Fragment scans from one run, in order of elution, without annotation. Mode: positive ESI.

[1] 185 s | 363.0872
351.116:100 315.100:67 361.105:67 333.056:60 317.086:51 345.075:51 335.091:47 341.108:47 259.904:46 300.062:42 351.072:39 166.063:37 182.044:37 333.109:37

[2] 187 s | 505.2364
313.106:100 331.117:80 295.097:33 267.100:30 303.122:18 314.109:16 285.112:15 249.089:13 332.119:11 296.100:8 333.111:7 286.116:7 250.095:5 297.130:5

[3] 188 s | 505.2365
313.106:100 331.116:78 285.111:65 295.095:54 249.090:41 303.122:38 267.100:32 505.235:30 314.109:24 332.129:15 333.120:13 296.102:11 211.145:10 299.162:9

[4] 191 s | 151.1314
135.104:100 151.129:39 134.096:23 132.002:12 106.064:9 131.022:9 91.053:8 110.061:8 120.079:8 149.121:8 117.061:7 134.944:7 116.936:7 149.099:7

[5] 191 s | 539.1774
539.175:100 419.221:33 167.065:18 327.228:17 337.270:17 258.981:16 438.234:16 223.096:15 356.984:15 331.217:14 492.980:14 352.927:14 283.116:14 95.009:13

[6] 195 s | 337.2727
313.106:100 331.116:84 337.269:61 314.105:35 295.096:35 296.102:22 303.120:22 332.119:20 249.090:17 285.113:17 333.115:14 267.102:13 335.264:12 250.097:9

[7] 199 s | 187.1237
161.071:100 165.139:89 152.063:86 125.049:73 187.122:47 143.058:46 171.088:39 173.081:32 109.990:29 164.075:28 134.074:21 172.025:21 173.047:21 185.107:21

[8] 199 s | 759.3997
549.256:100 567.267:95 285.110:77 375.143:70 550.259:67 357.129:67 249.089:54 303.120:54 329.136:53 293.118:50 339.118:46 568.271:42 311.122:36 268.105:31

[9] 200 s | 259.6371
257.132:100 248.126:76 249.088:22 230.112:19 249.111:15 243.138:14 247.843:13 106.023:13 167.153:13 225.057:13 165.139:12 239.125:12 253.092:12 255.209:12

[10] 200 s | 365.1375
365.134:100 269.134:17 257.117:16 265.070:16 335.304:15 345.132:15 344.185:15 353.174:14 138.128:14 160.028:14 363.193:14 342.106:14 155.077:13 241.131:13

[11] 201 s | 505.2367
331.116:100 313.106:96 295.096:59 505.232:40 285.111:39 267.100:23 249.091:19 314.107:19 303.123:18 296.101:11 332.122:9 495.251:9 304.122:8 250.093:7

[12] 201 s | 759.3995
549.257:100 567.268:71 267.101:44 375.144:35 303.123:33 285.112:30 357.131:26 550.263:26 249.090:25 329.138:23 568.264:22 293.115:20 339.120:16 330.137:12

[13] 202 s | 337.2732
313.106:100 337.270:54 295.095:48 331.117:45 285.107:31 249.090:16 332.124:15 314.104:13 296.101:12 303.120:12 267.101:12 317.105:11 335.254:9 285.334:7

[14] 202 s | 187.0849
161.069:100 152.064:94 165.138:68 185.097:68 125.047:63 143.059:47 134.056:37 184.083:37 124.010:32 164.072:31 98.961:29 173.080:29 174.043:28 154.016:27

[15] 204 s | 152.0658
150.127:100 135.104:64 134.095:24 136.106:17 112.033:9 120.083:7 112.005:7 143.066:7 122.099:6 124.035:5 150.019:5 128.923:4 134.180:4

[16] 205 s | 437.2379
437.233:100 297.122:9 418.025:6 211.149:6 322.914:5 375.104:5 414.197:5 225.066:5 326.116:5 225.105:5 406.019:5 331.022:5 163.949:4 213.122:4

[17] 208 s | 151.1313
135.103:100 134.096:50 151.131:25 119.074:19 136.108:18 91.053:11 121.082:10 120.083:10 110.012:10 103.053:8 116.994:8 128.986:8 117.055:8 106.064:8

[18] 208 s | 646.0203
644.010:100 333.107:5 427.012:5 637.290:5 344.931:4 429.982:4 408.352:4 157.853:4 394.987:4 584.224:4 331.956:4 489.104:4 540.964:4 349.039:4

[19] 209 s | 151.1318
135.103:100 134.097:36 136.106:26 151.131:21 128.985:17 91.054:9 129.039:9 121.087:9 107.077:9 135.153:9 129.947:8 132.003:7 147.048:7 120.079:7

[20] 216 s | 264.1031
264.100:100 169.059:22 262.097:21 199.070:16 245.126:15 217.077:15 219.096:11 197.023:8 97.036:7 199.042:7 169.003:7 201.138:7 203.037:7 104.055:7

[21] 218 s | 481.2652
481.263:100 303.135:13 363.125:12 235.139:10 402.167:10 468.541:10 413.023:10 267.116:9 409.983:9 254.044:9 154.963:9 301.934:9 274.939:9 285.122:9

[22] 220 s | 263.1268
263.125:100 261.125:27 103.057:19 245.109:14 194.025:14 185.061:14 222.084:13 114.058:13 160.109:12 170.096:12 174.009:12 199.092:12 136.063:12 170.925:11

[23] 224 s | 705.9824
644.011:100 705.972:26 455.104:19 622.028:19 644.999:18 431.490:15 410.983:15 181.060:15 458.899:14 545.473:13 439.839:13 533.404:13 646.011:13 603.025:12

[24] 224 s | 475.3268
475.322:100 452.553:16 245.128:15 274.962:13 472.241:11 369.218:11 341.234:9 147.000:9 435.240:9 458.307:9 329.080:8 207.950:8 247.095:8 453.051:8

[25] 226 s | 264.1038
264.101:100 169.055:9 245.126:7 160.050:6 138.055:6 120.080:4 172.112:3 201.138:3 199.064:3 146.057:3 120.047:2 151.044:2 129.053:2 154.073:2

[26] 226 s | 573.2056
329.079:100 301.085:95 319.096:83 347.090:81 283.074:80 330.086:27 302.088:20 527.194:19 327.232:14 320.097:13 452.550:11 284.079:9 348.094:8 528.200:7

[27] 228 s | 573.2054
329.078:100 301.084:95 283.074:69 319.096:68 347.091:60 330.082:26 527.189:21 452.550:20 320.099:20 348.092:17 302.088:16 327.230:13 284.078:11 528.202:8

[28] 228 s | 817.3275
329.079:100 347.090:70 573.198:61 301.083:47 319.096:32 574.205:32 330.084:30 348.094:28 283.074:21 527.194:20 284.076:18 575.208:14 320.099:8 591.357:8

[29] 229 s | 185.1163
160.051:100 169.056:70 151.044:50 185.114:35 142.042:28 138.057:20 183.089:19 126.034:14 152.066:14 143.994:14 141.957:13 155.018:13 126.962:13 159.048:13

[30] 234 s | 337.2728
337.270:100 333.131:41 315.113:20 334.135:17 297.104:16 296.111:16 142.019:15 97.069:14 144.047:13 307.011:13 334.099:13 198.186:13 335.232:12 197.059:12

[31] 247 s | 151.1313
135.104:100 134.096:31 151.131:17 136.106:15 120.080:14 107.075:6 118.064:6 117.060:6 110.971:6 148.112:6 136.133:6 123.095:5 122.099:5 133.002:5

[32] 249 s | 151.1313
135.104:100 134.095:70 151.130:59 136.107:43 128.012:16 132.004:15 120.079:12 107.071:10 110.007:10 135.947:10 106.064:9 101.999:9 142.955:9 112.993:8

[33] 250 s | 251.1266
251.123:100 249.109:25 163.109:18 182.974:11 233.111:10 130.071:9 179.081:9 238.957:9 173.060:8 189.092:8 144.101:8 133.977:8 195.033:7 127.007:7

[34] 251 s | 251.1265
251.125:100 208.137:23 233.114:16 162.094:16 119.127:15 194.947:13 123.040:13 151.000:13 98.056:13 105.067:13 209.123:13 150.131:12 175.069:12 235.087:12

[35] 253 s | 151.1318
135.103:100 134.096:28 151.131:25 132.000:10 130.022:9 120.079:8 133.085:6 137.110:6 122.096:6 136.108:6 106.065:5 148.114:5 93.070:5 131.072:5

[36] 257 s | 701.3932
701.392:100 644.010:37 515.227:18 544.079:16 645.007:15 576.132:14 570.547:13 356.725:13 562.056:13 644.187:12 478.994:12 591.186:12 405.033:11 434.430:11

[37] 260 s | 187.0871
187.085:100 159.091:13 160.073:12 134.096:10 119.049:9 174.070:8 183.012:8 149.118:7 120.048:7 131.042:7 107.038:7 161.067:7 173.078:7 146.057:7

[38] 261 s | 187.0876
187.086:100 119.051:20 163.937:17 146.995:15 125.094:14 161.075:12 143.061:11 91.057:10 162.054:10 131.049:10 105.935:10 117.978:10 145.008:10 173.068:9

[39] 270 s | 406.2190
406.215:100 244.166:11 356.285:10 289.142:10 297.256:10 365.168:10 133.963:9 153.062:8 361.246:8 220.104:8 293.160:8 310.974:8 388.135:8 396.234:8

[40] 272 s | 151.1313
135.103:100 134.096:65 151.129:42 136.108:36 120.082:24 132.003:13 134.940:10 128.068:10 93.060:10 119.016:10 108.078:9 124.077:9 111.091:8 132.079:8

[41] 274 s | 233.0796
233.077:100 118.996:16 171.123:16 119.033:15 147.084:15 157.076:12 171.063:12 195.139:12 212.988:12 172.085:11 145.099:11 217.100:11 128.959:10 178.924:10

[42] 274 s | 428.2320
428.228:100 219.184:13 375.192:12 343.901:11 367.144:11 417.732:11 292.009:11 426.227:10 233.078:10 283.066:10 308.040:10 345.161:10 379.038:9 407.111:9

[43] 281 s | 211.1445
211.142:100 177.028:18 139.130:16 98.062:15 105.036:14 198.001:14 176.978:13 190.065:13 118.998:13 158.995:13 108.078:12 168.074:12 138.125:12 193.081:12

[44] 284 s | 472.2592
472.252:100 249.156:15 380.080:13 278.926:11 329.145:10 346.926:10 173.008:10 175.034:10 230.167:10 461.264:10 388.084:9 295.122:9 409.201:9 133.087:8

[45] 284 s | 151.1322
135.104:100 151.129:40 134.096:29 136.106:22 120.080:20 132.007:11 97.953:7 93.072:7 105.057:6 123.018:6 149.057:6 149.108:5 137.119:5 128.023:5

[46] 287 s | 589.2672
589.263:100 586.254:49 538.791:43 436.141:29 214.959:25 511.039:24 404.233:22 451.194:22 107.969:21 417.150:21 510.859:21 586.763:20 449.006:19 587.262:19

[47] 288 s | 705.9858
644.008:100 365.130:15 468.068:14 546.677:14 351.154:14 362.840:13 529.930:13 656.520:13 643.212:13 339.109:12 602.022:12 658.929:12 244.913:12 437.093:12

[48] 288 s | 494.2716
494.267:100 491.276:17 302.013:11 433.717:11 491.790:11 240.115:11 491.764:10 322.996:10 463.390:10 382.969:10 405.109:10 298.159:9 440.203:9 483.653:9

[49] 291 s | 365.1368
365.133:100 343.137:23 317.112:22 342.149:20 187.007:19 325.131:19 285.123:17 192.984:16 334.052:15 289.105:15 346.128:15 176.999:14 277.022:14 161.075:14

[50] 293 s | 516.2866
516.283:100 513.263:26 505.819:24 259.122:21 211.099:20 115.003:20 310.981:20 440.424:20 158.927:19 450.184:19 473.898:19 399.907:18 434.165:18 133.087:18

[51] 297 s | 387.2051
229.095:100 184.075:62 183.093:25 230.099:22 188.072:22 146.059:20 240.065:17 144.099:15 239.098:15 342.172:15 281.111:15 335.131:15 189.043:15 194.061:15

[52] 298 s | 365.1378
173.081:100 112.866:62 273.140:59 123.082:58 271.104:58 235.115:56 169.103:54 321.111:52 207.050:50 317.178:50 270.947:49 170.073:48 184.033:47 363.348:47

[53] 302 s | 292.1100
292.107:100 160.063:57 161.072:52 247.082:47 274.095:43 234.080:27 132.046:24 265.115:23 132.088:16 208.056:16 146.050:15 222.896:14 177.010:14 115.046:13

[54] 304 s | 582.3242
582.319:100 412.077:15 382.035:14 406.091:14 401.963:13 464.102:13 498.524:13 552.570:13 416.878:13 365.130:13 570.519:12 534.982:12 253.084:11 508.204:11

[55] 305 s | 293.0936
293.090:100 162.051:21 195.078:17 291.193:16 233.076:16 105.065:15 262.062:15 253.030:14 147.057:14 291.124:14 252.024:14 254.028:14 180.081:13 169.078:13

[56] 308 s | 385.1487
385.147:100 281.100:23 207.984:13 151.054:13 299.107:13 250.000:13 322.074:13 157.104:12 213.069:12 296.937:12 135.090:12 270.024:12 323.182:12 343.185:12

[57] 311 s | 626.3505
623.031:100 624.036:48 626.344:18 622.028:9 541.001:8 458.980:7 478.996:6 540.010:6 310.936:5 291.119:5 290.006:5 354.961:5 228.910:4 320.979:4

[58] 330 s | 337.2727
337.268:100 229.974:18 180.057:17 223.058:15 312.901:15 126.130:15 320.063:15 294.108:14 303.125:14 252.970:14 308.128:14 98.976:13 283.083:13 290.081:13

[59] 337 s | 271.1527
271.153:100 95.087:19 158.935:18 205.030:16 128.986:15 156.969:14 255.276:14 158.958:13 177.018:13 255.059:13 269.142:13 193.995:13 210.105:13 128.950:13

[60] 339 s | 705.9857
644.006:100 645.025:20 644.982:20 471.255:16 518.009:15 629.043:14 705.983:13 612.034:11 704.333:11 659.992:11 400.289:10 662.136:10 406.288:10 449.087:10

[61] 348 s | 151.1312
135.104:100 134.096:32 151.130:30 120.077:19 136.108:15 122.095:10 121.090:5 117.062:5 118.065:5 107.081:5 148.115:5 91.056:5 119.075:4 132.005:4

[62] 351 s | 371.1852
339.007:100 247.934:66 133.085:62 322.743:62 330.997:62 352.214:62 369.356:62 275.005:61 319.985:61 313.933:58 326.102:58 352.949:57 94.038:55 271.940:55

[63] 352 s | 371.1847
367.153:100 235.078:96 233.926:91 342.349:88 298.988:87 113.055:86 250.996:86 189.079:83 340.757:83 349.943:83 140.142:82 351.001:82 271.935:81 351.959:81

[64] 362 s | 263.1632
263.161:100 261.132:29 129.068:25 100.992:20 112.018:19 181.052:19 226.064:19 242.053:19 166.991:19 151.115:18 261.179:18 209.134:18 214.965:18 220.131:18

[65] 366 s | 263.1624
263.160:100 261.130:17 193.098:12 135.122:11 233.042:10 210.137:10 107.051:9 167.065:9 247.239:9 126.041:9 131.013:8 246.114:8 206.118:8 179.084:7

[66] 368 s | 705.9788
644.005:100 705.974:52 381.942:29 570.581:25 539.998:22 286.051:22 645.013:22 253.141:21 155.073:20 470.897:19 622.027:19 322.014:18 254.994:17 583.561:17

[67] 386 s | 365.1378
365.137:100 363.134:44 339.113:40 93.070:36 282.103:35 302.169:34 329.048:33 86.017:32 238.180:31 133.991:31 237.057:31 177.943:29 178.820:29 264.041:29

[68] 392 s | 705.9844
644.009:100 705.982:22 602.022:18 379.158:17 282.247:14 426.318:14 302.903:13 172.132:12 363.990:12 417.058:12 458.912:12 465.059:12 286.105:12 387.246:12

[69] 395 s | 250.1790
250.179:100 183.106:12 141.069:11 121.105:9 222.111:9 240.236:9 145.102:8 214.918:8 207.956:8 210.951:8 143.086:8 110.976:8 197.062:8 213.090:7

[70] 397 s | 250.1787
250.178:100 229.941:16 212.103:14 207.113:13 107.088:12 133.099:11 146.990:11 185.040:11 201.947:11 203.938:11 137.100:10 155.951:10 185.126:10 101.955:10

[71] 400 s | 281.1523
281.150:100 203.154:15 124.053:14 210.940:14 173.073:13 266.111:12 133.064:12 155.070:12 268.147:11 263.162:11 249.149:11 199.081:10 186.043:10 206.993:10

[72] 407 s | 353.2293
353.227:100 131.086:16 247.017:16 351.213:16 147.074:15 237.103:14 301.122:14 125.126:14 335.115:14 263.178:14 95.047:13 211.148:13 214.918:13 127.113:13

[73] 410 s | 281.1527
281.152:100 241.181:13 192.090:12 214.073:11 220.997:10 237.995:10 257.095:10 153.052:9 243.983:9 151.113:9 173.094:9 175.960:9 121.083:9 196.919:8

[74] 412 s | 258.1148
150.089:100 179.127:77 137.082:68 152.068:65 194.115:54 138.087:42 211.120:38 153.070:36 180.134:33 168.985:29 187.168:28 136.075:25 239.139:25 169.073:22

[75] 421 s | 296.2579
296.256:100 257.240:12 163.146:10 138.971:10 149.082:9 196.077:9 215.140:9 227.092:9 265.263:9 279.159:9 165.088:8 181.014:8 214.918:8 142.962:8

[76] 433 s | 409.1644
409.161:100 321.207:18 318.925:16 205.866:15 366.935:15 349.006:15 331.210:14 363.220:14 184.072:13 210.111:13 389.167:13 186.078:12 285.779:12 128.984:12

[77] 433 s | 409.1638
409.160:100 341.231:10 162.947:7 269.142:7 285.160:6 233.118:6 367.992:6 217.100:6 341.187:6 372.983:6 308.139:6 97.063:5 299.185:5 184.073:5

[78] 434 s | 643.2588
643.255:100 409.156:48 281.099:37 367.138:32 255.961:31 395.059:24 410.173:24 471.182:21 388.179:21 330.081:20 473.183:20 613.246:20 213.070:20 282.107:20

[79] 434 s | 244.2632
244.262:100 222.105:31 180.127:19 242.192:17 225.192:16 234.932:15 215.044:15 157.981:14 217.131:14 135.083:13 180.001:13 152.954:12 226.208:11 151.074:10

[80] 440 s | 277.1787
277.176:100 233.148:22 275.272:20 133.099:18 167.041:17 145.116:16 191.142:15 244.088:14 188.972:14 251.076:14 181.020:14 175.984:13 194.002:13 213.099:13

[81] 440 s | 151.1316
135.104:100 151.131:43 134.096:32 120.080:15 136.107:11 121.094:4 107.074:4 135.130:4 91.054:3 128.021:3 122.098:3

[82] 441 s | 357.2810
357.278:100 161.131:35 221.152:30 355.245:24 243.172:22 236.184:18 261.183:17 107.088:17 355.195:17 348.118:17 197.135:16 201.159:15 251.188:15 187.918:15

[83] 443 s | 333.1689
333.166:100 317.208:17 185.140:15 303.028:14 290.240:14 143.086:13 293.208:13 147.043:13 315.183:13 145.097:12 281.192:12 331.187:12 277.095:12 323.705:12

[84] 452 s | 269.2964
269.293:100 213.239:13 197.068:8 253.119:8 171.043:8 192.176:8 113.962:8 183.184:8 188.920:8 104.063:8 141.069:7 182.953:7 211.064:7 254.246:7

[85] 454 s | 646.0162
644.009:100 452.108:6 445.216:6 411.957:6 283.144:5 397.920:5 473.076:5 539.970:5 147.113:5 356.955:5 332.160:5 461.154:5 583.028:5 365.123:5

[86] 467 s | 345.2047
345.202:100 343.222:27 288.000:9 166.999:9 249.985:9 254.121:8 128.001:8 105.071:8 195.125:8 301.140:7 211.142:7 215.146:7 333.398:7 241.951:7

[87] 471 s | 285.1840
285.181:100 137.131:13 131.086:12 165.984:12 244.073:12 254.060:11 261.135:11 243.107:11 156.974:11 119.083:10 241.128:10 251.138:10 128.071:10 229.154:10

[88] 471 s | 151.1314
135.104:100 134.097:36 151.130:26 120.080:15 136.107:14 119.070:7 132.003:4 121.083:3

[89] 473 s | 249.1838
249.182:100 215.085:16 134.997:14 138.969:14 185.964:14 231.053:14 164.072:13 239.127:13 101.951:13 217.013:12 202.953:12 176.981:12 205.008:12 159.134:11

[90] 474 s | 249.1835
249.182:100 216.995:11 233.090:11 176.872:10 180.079:10 208.088:10 200.993:10 225.162:10 137.969:10 97.991:9 188.024:9 218.087:9 219.105:9 246.070:9

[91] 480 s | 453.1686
453.167:100 240.955:16 298.039:16 301.112:16 106.902:16 387.113:16 273.137:15 403.078:15 280.115:14 438.481:14 146.060:14 395.459:14 367.168:13 407.686:13

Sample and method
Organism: Streptococcus infantis
Mass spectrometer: maXis
Sample: material: biofilm extract
Dataset: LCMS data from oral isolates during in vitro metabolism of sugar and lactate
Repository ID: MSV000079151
